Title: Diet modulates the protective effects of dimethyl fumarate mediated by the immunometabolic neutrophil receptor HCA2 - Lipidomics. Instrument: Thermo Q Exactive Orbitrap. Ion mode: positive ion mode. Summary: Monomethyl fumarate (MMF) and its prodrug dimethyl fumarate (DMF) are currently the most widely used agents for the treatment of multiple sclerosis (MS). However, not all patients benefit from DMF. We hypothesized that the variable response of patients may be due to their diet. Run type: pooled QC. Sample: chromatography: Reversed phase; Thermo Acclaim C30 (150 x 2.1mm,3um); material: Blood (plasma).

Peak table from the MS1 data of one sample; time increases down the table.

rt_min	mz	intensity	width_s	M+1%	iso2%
6.14	464.431	3.6e5	7	-	-
6.14	756.003	3.2e5	28	109	-
6.14	447.404	2.9e5	7	-	-
6.14	949.632	2.8e5	36	-	-
6.14	475.297	2.8e5	7	-	-
6.14	978.981	2.7e5	35	91	-
6.14	745.499	2.5e5	38	-	-
6.14	768.015	2.4e5	29	80	-
6.14	963.971	2.3e5	42	141	-
6.16	972.977	1.5e6	36	-	-
6.16	987.318	9.6e5	34	155	-
6.16	649.528	7.9e5	12	38	-
6.16	778.267	5.4e5	48	51	-
6.16	745.247	2.7e5	50	34	-
6.16	671.510	2.7e5	11	35	-
6.16	993.656	2.6e5	39	49	28
6.16	949.967	2.2e5	34	-	-
6.19	702.507	9.0e6	12	41	10
6.19	973.312	1.3e6	36	-	-
6.19	724.489	1.1e6	12	37	-
6.19	973.647	8.9e5	35	-	-
6.19	792.476	2.6e5	12	43	-
6.19	1007.995	2.4e5	34	-	-
6.26	661.528	1.8e6	12	40	9
6.26	683.510	6.2e5	10	42	-
6.26	776.579	5.3e5	15	-	-
6.26	693.555	2.9e5	10	39	-
6.26	934.957	2.2e5	38	52	-
6.29	774.565	1.0e6	21	48	-
6.29	972.643	9.5e5	51	-	-
6.29	957.968	9.2e5	50	154	-
6.29	943.292	8.1e5	54	164	-
6.29	973.983	6.7e5	29	99	-
6.29	606.476	4.7e5	10	32	-
6.29	403.378	2.6e5	8	-	-
6.29	699.544	2.4e5	25	37	-
6.32	776.865	2.2e5	15	-	-
6.34	928.617	7.2e5	59	142	-
6.34	852.555	3.5e5	15	51	-
6.34	725.560	3.0e5	11	51	-
6.37	585.413	2.7e5	9	38	-
6.37	706.547	2.7e5	9	45	-
6.42	1138.758	4.8e5	9	77	38
6.42	686.183	4.6e5	9	64	42
6.42	1159.687	3.4e5	9	73	33
6.42	1358.781	3.3e5	9	77	36
6.42	1143.712	3.2e5	9	84	34
6.44	691.539	1.2e6	11	43	-
6.44	752.524	8.2e5	16	46	-
6.44	913.941	6.2e5	61	147	-
6.44	944.633	5.6e5	33	87	-
6.44	929.958	4.4e5	32	105	-
6.44	713.521	3.6e5	11	40	-
6.47	945.306	3.5e5	26	-	-
6.47	571.473	2.2e5	9	41	-
6.49	856.514	3.6e5	10	53	-
6.49	626.216	2.6e5	9	54	39
6.52	576.466	1.2e6	10	36	-
6.52	620.430	7.9e5	10	39	-
6.52	899.266	5.8e5	48	143	-
6.52	598.448	5.2e5	10	31	-
6.52	884.590	4.5e5	60	-	-
6.52	915.282	3.8e5	33	96	-
6.52	558.456	2.6e5	8	29	-
6.52	687.544	2.4e5	19	47	-
6.55	722.534	5.1e5	12	-	-
6.55	870.249	4.6e5	44	-	-
6.60	479.371	3.4e6	10	31	5
6.60	592.471	8.0e5	14	36	-
6.60	884.925	5.7e5	45	86	-
6.60	935.754	4.0e5	9	65	-
6.60	900.607	2.9e5	28	88	-
6.63	594.450	2.3e6	12	34	7
6.63	828.555	2.0e6	15	55	-
6.63	447.345	9.0e5	25	25	-
6.63	562.567	5.9e5	10	36	-
6.63	616.432	4.7e5	12	33	-
6.63	712.534	4.4e5	9	34	-
6.63	567.439	3.0e5	14	37	-
6.63	850.537	2.4e5	17	58	-
6.63	495.345	2.3e5	10	-	-
6.67	717.555	2.2e6	11	45	12
6.67	739.537	6.2e5	11	-	-
6.67	869.915	3.4e5	39	-	-
6.69	620.492	4.8e5	10	37	-
6.69	664.457	2.1e5	10	46	-
6.72	566.455	1.1e6	17	33	6
6.72	1261.764	5.2e5	11	71	31
6.72	1283.746	2.9e5	11	76	34
6.75	469.329	1.1e6	9	31	-
6.80	878.570	2.4e6	13	56	19
6.82	832.513	7.5e5	10	-	-
6.82	821.228	2.9e5	18	139	-
6.82	647.504	2.4e5	10	52	-
6.82	1023.700	2.3e5	24	109	-
6.85	728.522	2.3e6	24	42	11
6.85	824.578	9.5e5	33	-	-
6.85	599.428	5.6e5	11	36	-
6.85	806.886	4.4e5	17	101	-
6.85	750.504	4.1e5	22	-	-
6.88	792.211	6.9e5	19	-	-
6.88	900.554	4.1e5	17	54	-
6.88	817.642	3.5e5	11	49	-
6.88	855.239	3.2e5	32	-	-
6.88	846.561	3.0e5	32	-	-
6.88	1001.687	2.9e5	17	151	-
6.88	782.501	2.7e5	25	50	-
6.88	855.908	2.6e5	42	33	-
6.88	1037.462	2.3e5	15	45	-
6.92	765.512	1.7e6	12	46	16
6.92	868.507	8.3e5	10	44	-
6.92	638.451	6.9e5	13	40	17
6.92	833.499	6.1e5	9	50	-
6.92	901.487	5.2e5	12	46	-
6.92	713.498	5.1e5	10	49	-
6.92	657.532	3.7e5	15	38	-
6.92	755.487	3.3e5	12	-	-
6.92	969.475	3.3e5	12	-	-
6.92	1064.512	2.7e5	8	-	-
6.92	1042.528	2.5e5	10	63	-
6.92	469.364	2.3e5	10	-	-
6.96	800.519	5.0e6	13	47	-
6.96	772.548	2.2e6	17	48	-
6.96	794.530	7.4e5	17	49	-
6.96	512.467	5.0e5	15	38	-
6.96	808.585	3.5e5	12	-	-
6.96	1518.852	2.6e5	15	70	-
6.98	783.591	1.4e6	12	54	23
6.98	788.546	1.0e6	12	54	-
6.98	810.528	9.4e5	12	61	-
6.98	822.562	8.1e5	28	50	-
6.98	777.200	7.1e5	20	41	-
6.98	777.869	6.2e5	14	-	-
6.98	804.612	6.0e5	11	-	-
6.98	480.277	5.7e5	12	-	-
6.98	791.876	5.5e5	19	44	-
6.98	979.672	4.1e5	22	99	-
6.98	770.530	3.7e5	15	68	-
6.98	766.565	3.5e5	12	-	-
6.98	1535.875	3.0e5	11	-	-
7.03	1210.811	3.0e6	13	88	32
7.03	608.463	2.9e6	13	35	-
7.03	1215.765	1.8e6	9	76	34
7.03	521.380	1.4e6	13	-	-
7.03	748.548	1.3e6	17	-	-
7.03	1231.740	9.6e5	8	60	-
7.03	630.446	7.6e5	13	-	-
7.03	957.658	4.3e5	17	120	-
7.03	786.598	2.9e5	28	-	-
7.03	844.546	2.2e5	16	-	-
7.07	876.549	1.1e7	13	57	17
7.07	1394.774	8.3e6	11	72	32
7.07	1389.819	5.5e6	11	74	33
7.07	768.474	1.8e6	15	50	11
7.07	1416.754	1.5e6	11	67	-
7.07	944.537	9.9e5	16	56	-
7.07	599.502	8.8e5	13	51	-
7.07	762.526	6.3e5	17	181	-
7.07	892.524	5.7e5	13	-	-
7.07	716.461	5.3e5	15	50	-
7.07	641.413	5.3e5	11	32	-
7.07	1354.781	5.1e5	11	-	-
7.07	881.513	3.0e5	11	70	-
7.07	836.462	2.8e5	13	-	-
7.07	758.446	2.6e5	17	-	-
7.07	785.463	2.3e5	18	51	-
7.07	751.509	2.1e5	40	-	-
7.11	826.533	1.2e7	18	48	-
7.11	705.552	4.0e6	11	41	16
7.11	798.562	2.6e6	17	47	-
7.11	494.565	1.7e6	13	46	-
7.11	894.521	1.3e6	22	56	-
7.11	727.535	9.8e5	11	-	-
7.11	820.545	5.7e5	22	-	-
7.11	842.507	5.6e5	18	50	-
7.11	1503.083	3.6e5	25	-	-
7.11	808.564	3.3e5	11	-	-
7.11	980.633	3.1e5	15	84	-
7.11	743.568	3.1e5	16	-	-
7.11	1113.258	3.0e5	20	129	-
7.11	935.644	3.0e5	18	107	-
7.11	1482.046	2.9e5	15	71	-
7.11	913.629	2.3e5	30	-	-
7.17	791.526	2.4e6	15	38	-
7.17	874.555	1.9e6	13	55	-
7.17	739.512	1.1e6	15	39	-
7.17	859.515	7.8e5	15	34	-
7.17	664.466	7.3e5	13	34	-
7.17	747.849	6.3e5	27	150	-
7.17	1527.086	5.4e5	11	94	-
7.17	683.547	5.2e5	11	47	-
7.17	995.487	4.5e5	14	-	-
7.17	808.513	4.3e5	18	-	-
7.17	741.549	2.9e5	10	-	-
7.17	1068.538	2.3e5	15	-	-
7.17	788.517	2.2e5	11	-	-
7.20	726.502	1.1e7	15	40	11
7.20	794.490	1.3e6	17	48	-
7.20	1430.835	9.3e5	9	74	31
7.20	1169.713	8.2e5	15	64	-
7.20	733.173	7.5e5	22	124	-
7.20	1452.814	6.6e5	9	68	-
7.20	719.568	5.2e5	17	48	-
7.20	1191.696	4.4e5	9	-	-
7.20	1091.246	3.9e5	16	-	-
7.20	1478.072	3.9e5	13	-	-
7.20	647.502	3.3e5	9	-	-
7.20	742.477	3.2e5	14	-	-
7.20	656.461	3.1e5	9	-	-
7.25	634.479	9.8e5	16	56	-
7.25	1083.712	5.6e5	20	70	-
7.25	553.388	3.9e5	9	-	-
7.25	1531.052	3.5e5	12	-	-
7.25	962.509	2.8e5	23	-	-
7.25	598.490	2.5e5	22	-	-
7.25	843.656	2.3e5	9	-	-
7.28	844.505	2.7e6	13	62	-
7.28	694.522	1.0e6	11	-	-
7.28	1105.694	8.7e5	9	55	-
7.28	792.493	7.0e5	16	46	-
7.28	1153.719	6.2e5	9	51	-
7.28	861.494	4.4e5	22	-	-
7.28	912.494	4.2e5	11	-	-
7.28	834.476	3.2e5	11	-	-
7.28	734.177	3.1e5	14	-	-
7.28	672.539	2.4e5	8	-	-
7.28	813.584	2.2e5	8	-	-
7.32	829.677	7.3e5	20	-	-
7.32	850.591	6.6e5	23	58	-
7.32	1243.750	4.6e5	11	92	-
7.32	654.530	2.8e5	11	-	-
7.32	959.122	2.6e5	17	-	-
7.32	1091.746	2.6e5	19	-	-
7.32	980.482	2.5e5	9	-	-
7.32	796.582	2.4e5	13	58	-
7.32	1399.810	2.4e5	9	-	-
7.35	1606.078	8.1e5	12	89	-
7.35	762.504	7.4e5	12	46	-
7.35	718.498	7.3e5	22	119	-
7.35	812.520	4.7e5	12	-	-
7.35	1068.730	4.2e5	16	125	-
7.35	858.523	3.2e5	16	-	-
7.35	1530.044	3.2e5	13	-	-
7.35	621.486	3.1e5	9	-	-
7.35	803.661	2.5e5	16	-	-
7.35	838.594	2.3e5	13	-	-
7.35	892.120	2.1e5	11	-	-
7.38	774.562	6.1e6	15	48	13
7.38	920.536	5.0e6	16	61	20
7.38	796.544	1.5e6	15	50	-
7.38	590.479	8.5e5	16	-	-
7.38	988.522	8.4e5	15	54	-
7.38	937.526	6.5e5	15	-	-
7.38	910.507	5.3e5	15	80	-
7.38	1556.057	5.2e5	18	106	-
7.38	703.823	5.1e5	18	153	-
7.38	1056.511	4.4e5	12	-	-
7.38	704.826	3.8e5	13	-	-
7.38	839.599	3.3e5	16	-	-
7.38	1554.104	3.2e5	9	-	-
7.38	934.552	2.7e5	13	-	-
7.38	892.582	2.5e5	17	107	-
7.38	936.608	2.4e5	25	106	-
7.43	870.521	4.4e6	19	51	-
7.43	630.445	4.0e6	13	33	8
7.43	1632.093	1.9e6	11	100	-
7.43	868.523	1.9e6	13	52	-
7.43	742.536	1.5e6	17	53	-
7.43	1682.108	1.3e6	10	105	58
7.43	818.507	1.3e6	14	54	-
7.43	1660.128	9.2e5	11	100	-
7.43	1046.718	8.2e5	22	100	-
7.43	1217.816	8.0e5	14	-	-
7.43	689.148	6.2e5	19	139	-
7.43	860.490	5.3e5	11	-	-
7.43	1506.043	5.2e5	11	95	-
7.43	764.516	4.8e5	15	-	-
7.43	889.616	4.3e5	13	-	-
7.43	810.591	3.8e5	16	-	-
7.43	1226.800	3.7e5	13	-	-
7.43	990.184	3.2e5	17	-	-
7.43	1074.482	2.9e5	14	-	-
7.43	761.198	2.2e5	13	-	-
7.48	820.506	6.8e6	15	38	13
7.48	727.573	3.0e6	19	55	10
7.48	1582.078	2.9e6	14	105	-
7.48	1510.078	2.4e6	18	103	-
7.48	798.561	2.3e6	15	65	-
7.48	768.493	2.2e6	15	-	-
7.48	1532.062	2.1e6	15	93	-
7.48	1482.046	2.1e6	9	70	51
7.48	677.558	2.0e6	12	39	-
7.48	1460.068	1.4e6	12	-	-
7.48	749.554	1.2e6	19	40	-
7.48	780.492	1.0e6	11	-	-
7.48	1024.706	9.9e5	22	113	-
7.48	888.489	8.9e5	12	57	-
7.48	837.495	8.6e5	15	44	-
7.48	803.035	8.1e5	12	-	-
7.48	429.371	8.0e5	17	41	-
7.48	938.505	7.3e5	14	-	-
7.48	1462.073	6.8e5	9	-	-
7.48	848.574	6.1e5	26	-	-
7.48	1651.071	5.5e5	52	-	-
7.48	1192.305	4.4e5	13	187	-
7.48	834.520	3.8e5	12	-	-
7.48	811.481	2.7e5	15	-	-
7.53	623.502	4.2e6	12	43	-
7.53	900.556	2.0e6	12	-	-
7.53	820.543	6.2e5	12	-	-
7.53	693.444	6.1e5	15	-	-
7.53	884.536	6.0e5	12	-	-
7.53	927.494	5.5e5	15	-	-
7.58	894.522	8.2e5	13	-	-
7.58	674.473	4.5e5	9	121	-
7.58	765.526	4.2e5	15	-	-
7.63	846.520	8.0e6	20	41	11
7.63	721.584	5.5e6	13	39	-
7.63	1534.076	5.1e6	17	91	92
7.63	880.581	4.0e6	17	62	-
7.63	1558.076	2.9e6	23	95	-
7.63	794.509	2.0e6	20	43	18
7.63	1508.062	1.9e6	13	92	-
7.63	814.534	1.7e6	17	59	-
7.63	1486.081	1.7e6	13	95	50
7.63	1002.693	1.2e6	26	124	-
7.63	914.509	9.7e5	13	-	-
7.63	825.584	9.3e5	23	-	-
7.63	1168.303	7.9e5	23	93	-
7.63	809.681	6.1e5	14	-	-
7.63	649.516	3.4e5	20	-	-
7.63	523.471	2.8e5	13	-	-
7.69	1584.092	1.1e7	17	102	-
7.69	1512.095	5.7e6	17	72	40
7.69	803.601	3.4e6	17	52	-
7.69	788.519	2.1e6	14	51	-
7.69	738.503	1.8e6	14	-	-
7.69	1517.101	1.7e6	14	-	-
7.69	1181.314	1.5e6	17	179	-
7.69	980.680	1.0e6	23	153	-
7.69	597.484	7.6e5	17	-	-
7.69	1245.796	6.4e5	26	-	-
7.69	1602.069	6.3e5	43	-	-
7.69	719.459	5.8e5	14	-	-
7.69	1157.308	5.8e5	17	-	-
7.69	815.598	5.2e5	17	-	-
7.69	660.132	3.2e5	17	-	-
7.69	445.366	2.9e5	26	-	-
7.75	1634.109	1.2e7	14	95	59
7.75	896.535	1.2e7	14	52	12
7.75	844.521	3.8e6	17	41	-
7.75	1206.320	2.8e6	14	140	-
7.75	734.575	2.6e6	10	-	-
7.75	1232.332	2.2e6	17	-	-
7.75	692.521	2.0e6	17	40	-
7.75	829.048	1.8e6	17	-	-
7.75	1652.081	1.8e6	17	82	-
7.75	964.521	1.4e6	14	-	-
7.75	1232.835	1.3e6	23	-	-
7.75	549.486	1.3e6	14	42	-
7.75	886.505	1.3e6	14	58	-
7.75	1610.610	1.1e6	17	-	-
7.75	913.524	1.1e6	17	-	-
7.75	804.043	1.0e6	23	-	-
7.75	836.493	8.9e5	14	-	-
7.75	793.052	8.0e5	14	-	-
7.75	1676.078	7.0e5	43	-	-
7.75	1596.094	7.0e5	17	-	-
7.75	865.617	6.6e5	14	-	-
7.75	1218.321	6.1e5	29	174	-
7.75	1650.069	5.7e5	29	-	-
7.81	818.566	6.7e6	17	51	18
7.81	764.557	4.1e6	17	53	-
7.81	1608.093	2.6e6	20	125	-
7.81	554.512	1.4e6	13	-	-
7.81	958.663	1.2e6	29	119	-
7.81	1193.313	8.3e5	20	125	-
7.86	881.513	1.1e7	9	49	-
7.86	859.530	1.1e7	9	52	19
7.86	903.495	4.9e6	9	-	-
7.86	1741.039	2.6e6	9	48	-
7.86	1718.053	2.4e6	20	-	-
7.86	741.551	2.3e6	13	-	-
7.86	1639.067	2.2e6	27	-	-
7.86	1735.085	1.9e6	9	-	-
7.86	1616.075	1.8e6	9	-	-
7.86	1661.051	1.6e6	19	83	-
7.86	1764.027	1.1e6	9	-	-
7.86	802.590	9.8e5	29	-	-
7.86	1720.060	9.3e5	27	-	-
7.86	1737.091	9.1e5	23	-	-
7.86	1786.011	6.1e5	19	-	-
7.91	718.537	4.8e6	19	41	14
7.91	1685.049	2.9e6	15	95	72
7.91	715.574	1.3e6	15	48	-
7.91	1194.321	1.2e6	26	-	-
7.91	936.651	1.1e6	23	114	-
7.91	1087.684	1.1e6	16	-	-
7.91	792.042	7.0e5	26	-	-
7.91	1673.054	5.1e5	30	139	-
